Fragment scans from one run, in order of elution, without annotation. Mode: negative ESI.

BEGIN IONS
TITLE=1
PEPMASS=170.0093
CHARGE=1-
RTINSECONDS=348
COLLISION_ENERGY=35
65.013 5
65.997 52
67.000 10
72.992 5
83.023 10
84.007 5
89.013 16
90.008 15
96.959 21
99.018 5
99.080 4
100.987 19
102.008 21
109.064 6
111.080 7
114.008 4
116.024 10
118.003 54
126.001 4
126.090 5
126.099 5
126.904 4
127.013 7
127.075 35
127.111 8
127.998 8
128.011 9
142.003 5
142.123 15
142.964 31
143.007 6
144.019 100
152.107 5
153.091 15
156.006 8
170.010 58
END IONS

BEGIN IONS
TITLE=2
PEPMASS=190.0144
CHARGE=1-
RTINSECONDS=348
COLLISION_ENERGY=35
65.997 1
114.008 2
121.003 1
136.013 1
136.998 1
164.009 1
190.015 100
END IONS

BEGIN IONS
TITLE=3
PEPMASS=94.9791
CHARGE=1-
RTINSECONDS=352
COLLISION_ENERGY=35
76.969 100
94.979 60
END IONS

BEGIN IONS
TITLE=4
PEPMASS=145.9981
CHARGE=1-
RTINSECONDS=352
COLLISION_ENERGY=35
65.997 100
102.008 9
145.998 46
END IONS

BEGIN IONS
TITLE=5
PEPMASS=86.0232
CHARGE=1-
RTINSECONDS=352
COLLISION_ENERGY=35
59.012 2
86.023 100
END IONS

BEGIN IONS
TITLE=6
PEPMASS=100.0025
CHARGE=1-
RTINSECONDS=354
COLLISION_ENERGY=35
72.992 100
100.003 76
END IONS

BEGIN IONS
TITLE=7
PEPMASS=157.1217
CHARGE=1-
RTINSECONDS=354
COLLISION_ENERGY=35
102.008 86
113.059 13
113.096 3
130.003 23
157.122 100
END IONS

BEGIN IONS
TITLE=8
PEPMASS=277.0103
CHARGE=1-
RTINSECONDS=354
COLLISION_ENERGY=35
190.014 5
206.009 100
207.013 8
277.010 13
END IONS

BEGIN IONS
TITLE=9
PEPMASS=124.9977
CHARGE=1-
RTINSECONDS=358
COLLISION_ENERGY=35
81.008 1
92.945 1
95.972 1
124.998 100
END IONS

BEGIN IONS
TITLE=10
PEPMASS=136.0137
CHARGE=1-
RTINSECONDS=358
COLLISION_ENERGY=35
65.013 79
65.997 100
93.008 9
109.003 12
109.941 22
136.014 66
END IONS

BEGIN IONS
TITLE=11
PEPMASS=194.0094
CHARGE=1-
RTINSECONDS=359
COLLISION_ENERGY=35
65.997 100
102.008 44
194.009 66
END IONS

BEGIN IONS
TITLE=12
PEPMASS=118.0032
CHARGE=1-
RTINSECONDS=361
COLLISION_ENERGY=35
51.920 1
65.997 7
74.023 1
118.003 100
END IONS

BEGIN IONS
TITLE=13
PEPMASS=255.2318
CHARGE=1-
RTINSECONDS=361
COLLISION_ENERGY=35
255.232 100
END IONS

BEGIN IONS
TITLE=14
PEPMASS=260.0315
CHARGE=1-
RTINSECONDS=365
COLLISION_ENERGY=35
190.014 100
206.010 4
217.026 40
END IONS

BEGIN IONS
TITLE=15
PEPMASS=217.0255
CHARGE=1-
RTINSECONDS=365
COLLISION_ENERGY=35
190.014 100
217.026 25
END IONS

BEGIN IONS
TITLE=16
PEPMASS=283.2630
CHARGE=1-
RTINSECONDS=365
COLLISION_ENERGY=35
190.014 1
229.026 1
256.037 3
283.263 100
END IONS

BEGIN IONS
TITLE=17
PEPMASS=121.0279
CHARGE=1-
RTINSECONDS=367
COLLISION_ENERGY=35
65.997 42
93.033 11
94.028 7
94.992 2
121.028 100
END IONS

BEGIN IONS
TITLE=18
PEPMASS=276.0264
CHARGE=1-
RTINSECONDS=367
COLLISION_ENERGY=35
102.008 3
178.014 4
180.030 7
190.014 17
194.009 3
205.026 17
206.009 100
249.016 5
276.027 9
END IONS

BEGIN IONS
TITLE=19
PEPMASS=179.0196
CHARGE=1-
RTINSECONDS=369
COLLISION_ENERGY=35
65.013 100
65.997 52
93.008 5
108.019 18
109.003 79
126.009 4
136.014 47
152.008 6
161.044 3
161.993 4
179.022 11
END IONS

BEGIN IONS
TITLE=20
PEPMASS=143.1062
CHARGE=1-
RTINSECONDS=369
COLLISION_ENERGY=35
57.033 2
58.028 1
59.012 3
65.997 1
69.033 1
71.012 1
71.049 3
73.028 5
74.024 1
83.049 5
85.028 1
87.007 5
89.013 5
97.064 4
99.044 14
99.080 7
100.003 12
100.039 1
100.047 1
100.075 1
101.070 1
102.055 1
113.023 2
115.038 1
115.087 1
116.024 3
117.008 1
117.019 1
125.059 6
143.106 100
END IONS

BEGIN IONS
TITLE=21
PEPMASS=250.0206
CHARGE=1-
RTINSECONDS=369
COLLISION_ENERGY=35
93.008 8
102.008 5
109.003 19
136.014 5
136.998 8
166.053 14
168.030 4
179.021 3
180.004 100
180.030 68
196.025 8
206.009 8
207.015 13
207.041 7
208.044 3
222.052 7
END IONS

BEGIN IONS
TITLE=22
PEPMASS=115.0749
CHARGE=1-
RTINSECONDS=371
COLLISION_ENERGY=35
59.012 9
69.033 2
71.012 4
71.049 49
72.044 3
73.039 1
74.023 4
87.055 2
89.013 4
97.028 6
97.039 2
98.023 3
115.075 100
END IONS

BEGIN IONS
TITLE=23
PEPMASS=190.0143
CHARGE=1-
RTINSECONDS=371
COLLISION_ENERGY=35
65.997 1
93.008 1
114.008 2
121.003 1
136.013 1
136.998 1
148.014 1
164.009 1
190.015 100
END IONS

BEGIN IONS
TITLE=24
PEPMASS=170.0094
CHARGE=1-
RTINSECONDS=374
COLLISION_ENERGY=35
65.013 8
65.997 62
67.000 12
83.023 10
84.008 7
89.013 15
90.008 15
96.958 23
100.003 5
100.987 22
102.008 18
109.065 7
111.080 10
114.008 6
116.024 14
118.003 49
126.055 5
126.091 8
126.099 11
126.904 5
127.014 7
127.075 40
127.111 9
127.997 7
128.011 7
131.011 9
142.122 16
142.964 39
143.007 9
143.034 5
144.019 100
152.107 6
152.993 6
153.091 17
156.007 9
170.010 55
END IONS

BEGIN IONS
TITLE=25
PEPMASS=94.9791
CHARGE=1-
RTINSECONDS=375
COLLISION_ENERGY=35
76.969 100
94.979 62
END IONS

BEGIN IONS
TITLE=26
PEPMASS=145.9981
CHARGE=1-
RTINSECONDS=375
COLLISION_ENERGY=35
65.997 100
102.008 9
145.998 48
END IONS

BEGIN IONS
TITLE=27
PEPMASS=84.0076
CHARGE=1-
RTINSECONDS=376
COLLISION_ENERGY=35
84.008 100
END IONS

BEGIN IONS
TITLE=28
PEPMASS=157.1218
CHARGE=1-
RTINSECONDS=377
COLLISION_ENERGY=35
90.970 3
102.008 76
113.059 13
113.096 3
130.003 20
157.122 100
END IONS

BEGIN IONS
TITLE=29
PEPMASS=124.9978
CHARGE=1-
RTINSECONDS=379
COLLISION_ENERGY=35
53.983 1
81.008 1
124.998 100
END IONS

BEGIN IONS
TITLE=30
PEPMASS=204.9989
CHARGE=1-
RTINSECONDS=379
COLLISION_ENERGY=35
89.997 12
90.008 10
102.008 30
117.008 8
121.998 4
133.998 100
149.993 75
161.993 9
166.053 3
177.989 17
178.014 44
END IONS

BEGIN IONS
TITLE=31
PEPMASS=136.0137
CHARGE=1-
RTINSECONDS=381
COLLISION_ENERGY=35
65.013 75
65.997 100
93.008 9
109.003 11
109.940 21
136.014 72
END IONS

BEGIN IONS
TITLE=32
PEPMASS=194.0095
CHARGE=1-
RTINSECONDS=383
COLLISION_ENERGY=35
65.997 100
102.008 46
166.014 3
194.009 72
END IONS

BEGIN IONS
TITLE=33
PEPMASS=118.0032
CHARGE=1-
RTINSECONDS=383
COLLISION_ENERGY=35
61.039 1
65.997 9
74.024 1
74.031 1
118.003 100
END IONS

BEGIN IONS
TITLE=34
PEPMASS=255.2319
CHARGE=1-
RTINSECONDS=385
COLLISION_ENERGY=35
255.232 100
255.287 1
END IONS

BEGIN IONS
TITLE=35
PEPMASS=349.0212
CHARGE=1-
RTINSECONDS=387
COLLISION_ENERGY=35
157.014 6
165.019 100
190.014 8
206.010 5
266.021 11
293.032 13
294.016 22
321.026 10
349.020 28
END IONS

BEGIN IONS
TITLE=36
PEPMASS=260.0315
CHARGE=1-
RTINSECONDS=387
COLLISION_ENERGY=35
190.014 100
206.009 4
217.026 39
END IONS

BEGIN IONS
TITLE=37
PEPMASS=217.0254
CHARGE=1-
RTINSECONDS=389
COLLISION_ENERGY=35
190.014 100
217.026 25
END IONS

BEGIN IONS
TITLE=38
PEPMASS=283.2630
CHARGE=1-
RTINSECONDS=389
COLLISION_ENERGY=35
190.015 1
229.026 1
256.037 4
283.263 100
END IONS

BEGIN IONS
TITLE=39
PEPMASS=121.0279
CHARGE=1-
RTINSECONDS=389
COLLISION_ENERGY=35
65.997 45
79.956 2
93.033 12
94.028 4
94.992 3
121.028 100
END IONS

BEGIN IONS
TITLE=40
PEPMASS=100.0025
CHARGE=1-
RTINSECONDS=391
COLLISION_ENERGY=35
72.992 100
100.003 96
END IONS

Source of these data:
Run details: a blank or control run
MassIVE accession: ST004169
